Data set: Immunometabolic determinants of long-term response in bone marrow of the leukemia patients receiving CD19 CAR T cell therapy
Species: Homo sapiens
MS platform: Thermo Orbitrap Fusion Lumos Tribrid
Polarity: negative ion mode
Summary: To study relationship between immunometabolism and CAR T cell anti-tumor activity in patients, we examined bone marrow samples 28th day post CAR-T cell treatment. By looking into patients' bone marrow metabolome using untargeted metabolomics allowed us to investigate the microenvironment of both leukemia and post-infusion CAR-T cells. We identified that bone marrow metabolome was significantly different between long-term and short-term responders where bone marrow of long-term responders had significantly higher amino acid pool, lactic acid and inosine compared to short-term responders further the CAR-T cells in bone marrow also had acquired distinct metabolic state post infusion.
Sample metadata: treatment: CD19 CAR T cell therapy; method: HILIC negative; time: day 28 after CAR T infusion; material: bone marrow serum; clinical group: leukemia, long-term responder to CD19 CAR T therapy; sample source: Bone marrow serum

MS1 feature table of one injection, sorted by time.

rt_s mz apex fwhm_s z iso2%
315 553.3348 2.8e5 16 - -
315 687.5449 1.6e5 4 1 -
315 223.1703 1.2e5 4 - -
315 685.5298 1.1e5 4 1 -
315 483.2731 7.2e4 5 - -
316 759.5669 9.2e5 4 1 -
316 524.2787 3.1e5 35 1 -
316 517.2295 7.2e4 7 - -
317 540.3676 2.0e5 8 1 -
317 747.5671 1.4e5 4 - -
317 328.2318 8.1e4 3 - -
317 733.5510 3.8e5 4 1 -
318 500.2787 1.1e6 21 1 -
318 466.3307 7.8e4 8 - -
318 526.3156 4.3e5 10 1 -
318 199.1704 2.5e5 4 - -
318 603.4279 2.4e5 4 1 -
318 731.5359 1.4e5 3 1 -
319 172.9579 1.5e5 8 - -
319 197.1547 2.0e5 4 - -
319 226.0568 1.8e5 8 - -
319 262.9864 1.1e5 5 - -
319 278.0574 8.9e4 16 - -
320 561.1155 2.3e5 5 1 -
320 310.1158 8.5e4 9 - -
320 334.1193 8.5e4 8 - -
320 601.4120 7.1e4 5 - -
321 335.1157 3.2e5 6 1 -
321 201.0349 4.9e5 8 1 -
321 447.3332 2.3e5 11 1 -
321 327.1298 2.1e5 10 - -
321 245.1030 9.3e4 21 - -
321 474.2632 8.6e4 10 - -
322 217.0424 8.0e5 10 1 -
322 538.3521 7.3e5 4 1 -
322 369.1556 5.9e5 7 1 -
322 464.3151 3.8e5 4 1 -
322 157.0367 3.2e5 7 - -
322 276.0448 1.8e5 6 - -
322 248.0800 1.2e5 11 2 -
322 419.3019 1.1e5 10 1 -
322 300.2005 1.1e5 3 - -
322 327.1451 1.0e5 10 - -
322 173.0455 6.6e4 14 - -
322 207.0856 6.5e5 5 1 -
322 206.0822 6.3e5 5 - -
322 453.2823 3.5e5 10 - -
322 206.0670 2.6e5 12 - -
322 450.2629 1.5e5 12 - -
322 259.1186 8.5e4 13 - -
322 229.1082 7.4e4 15 - -
322 497.1680 7.4e4 11 - -
323 277.0540 8.5e5 16 - -
323 251.0772 4.4e5 13 1 -
323 122.0840 3.2e5 12 - -
323 457.2449 1.7e5 12 - -
323 209.0666 1.3e5 13 - -
323 143.0350 8.6e4 19 - -
323 281.1243 7.9e4 17 - -
323 96.0284 7.5e4 49 - -
323 277.1557 7.3e5 5 1 -
323 236.0929 3.6e5 5 1 -
323 203.0462 1.5e5 7 - -
323 630.3782 1.1e5 4 - -
323 608.3939 9.4e4 3 - -
323 449.2550 6.9e4 9 - -
324 192.0666 1.5e5 7 - -
325 628.3624 2.7e5 5 1 -
325 171.1391 6.3e5 5 1 -
325 626.3474 6.1e5 4 1 -
325 202.1085 2.3e5 6 - -
325 193.0700 2.0e5 8 - -
325 253.0930 1.6e5 13 - -
325 116.0717 1.2e5 61 - -
325 552.3097 9.4e4 4 1 -
325 157.0507 7.5e4 18 - -
325 97.0659 6.6e4 38 - -
326 530.3253 3.6e5 3 1 -
326 135.0121 2.8e5 9 - -
326 565.3631 1.3e5 3 - -
326 303.2330 1.2e5 9 - -
326 173.0720 1.1e5 7 - -
326 626.4049 8.2e4 4 - -
326 178.2969 3.4e5 3 - -
326 173.1183 8.7e4 50 - -
326 100.0040 8.4e4 16 - -
327 600.3317 2.5e5 3 1 -
327 169.1234 1.6e5 6 - -
327 275.0943 6.9e4 16 - -
327 624.3894 6.8e4 7 - -
327 158.0652 6.6e4 21 - -
327 568.3625 8.8e5 4 1 7
327 464.3150 5.0e5 2 1 -
327 163.0765 2.7e5 8 - -
327 494.3257 2.2e5 3 - -
327 89.0267 1.1e5 14 - -
327 98.0360 7.6e4 8 - -
328 279.2329 8.5e5 46 1 -
328 172.0979 4.6e5 9 - -
328 119.0349 4.1e5 164 - -
328 561.3799 2.3e5 2 - -
328 158.0823 1.9e5 18 - -
328 566.3466 1.7e5 5 1 -
328 145.0506 1.2e5 20 - -
328 622.3736 7.3e4 6 - -
328 179.0563 7.0e4 9 - -
329 157.0619 1.0e6 23 - -
329 124.1219 5.8e5 31 - -
329 537.3315 4.9e5 3 1 -
329 462.2996 4.9e5 2 - -
329 576.3314 4.7e5 3 1 -
329 152.0294 4.4e5 2 - -
329 495.2733 3.1e5 3 1 -
329 81.0458 3.0e5 29 - -
329 283.1035 2.2e5 5 - -
329 78.9590 1.7e5 5 - -
329 138.5864 1.4e5 3 - -
329 130.0874 1.3e5 6 - -
329 138.5898 1.2e5 4 - -
329 561.3319 1.2e5 2 - -
329 224.0693 1.2e5 5 - -
329 74.0328 1.2e5 5 - -
329 324.0662 9.8e4 15 - -
329 409.2367 9.5e4 2 - -
329 288.0026 8.9e4 28 - -
329 296.0996 8.6e4 9 - -
329 183.1027 7.8e4 72 - -
329 287.9756 7.5e4 9 - -
329 242.0799 7.1e4 5 - -
329 139.0514 6.6e4 3 - -
329 566.3831 3.6e5 3 1 -
329 397.2236 1.6e5 3 - -
329 261.1091 1.4e5 4 - -
329 636.3508 1.4e5 5 - -
329 138.0309 1.3e5 29 - -
329 492.3461 1.2e5 2 - -
329 277.2172 9.1e4 22 - -
329 107.0251 6.6e4 43 - -
330 265.0190 8.4e5 4 1 -
330 540.3313 6.7e5 5 1 -
330 598.3735 4.7e5 3 1 -
330 530.3024 1.8e5 3 1 31
330 303.2332 1.4e5 3 - -
330 557.3211 1.3e5 6 - -
330 646.3602 8.8e4 2 - -
330 432.9540 7.6e4 28 - -
330 540.3675 8.2e5 3 1 -
330 466.3306 3.4e5 3 - -
330 466.2944 2.7e5 3 - -
330 596.3583 1.1e5 4 - -
331 152.0232 2.3e5 5 - -
331 108.0203 2.3e5 5 - -
331 275.0092 8.4e4 4 - -
331 250.9514 3.8e5 5 - -
331 570.3418 2.3e5 4 1 -
331 214.0217 1.8e5 4 - -
332 526.2938 8.1e5 3 1 -
332 170.0823 7.5e4 17 - -
333 407.1691 8.3e4 6 - -
333 312.1721 7.5e4 16 - -
333 449.2549 1.1e6 2 - -
333 502.2933 7.5e5 2 1 -
333 303.2331 1.7e5 2 - -
334 498.2631 2.7e5 2 - -
334 134.8946 2.0e5 9 - -
334 213.0171 9.1e4 15 - -
334 178.2981 8.6e4 4 - -
334 221.0834 7.4e4 2 - -
334 583.2569 1.4e5 5 1 -
334 466.2942 1.3e5 3 - -
335 602.3085 6.6e4 2 - -
336 474.2628 3.3e5 3 1 -
336 143.1077 3.2e5 3 - -
336 281.0878 4.0e5 17 - -
336 270.0049 1.3e5 15 - -
337 450.2628 6.7e5 3 1 -
337 99.9258 2.8e5 15 - -
337 438.2993 9.1e4 3 - -
337 476.1831 7.7e4 11 - -
337 320.1139 7.4e4 7 - -
337 215.0732 7.4e5 6 1 -
337 214.0769 2.0e5 6 - -
337 129.0364 1.1e5 11 - -
337 226.9785 7.6e4 14 - -
338 305.0558 1.0e5 9 - -
338 245.0433 9.8e4 6 - -
338 355.0988 8.4e4 5 - -
338 239.0149 7.7e4 9 - -
338 457.2366 2.5e5 3 1 -
338 349.0818 9.1e4 6 - -
338 496.3049 6.9e4 4 1 -
338 242.9579 6.7e4 8 - -
338 614.3684 6.7e4 3 - -
339 105.0442 3.0e5 11 - -
339 245.0932 9.7e4 3 - -
339 169.9676 7.2e4 7 - -
339 495.1853 1.5e5 2 - -
339 367.1399 1.3e5 3 - -
339 469.0812 1.2e5 2 - -
339 391.1377 1.2e5 4 - -
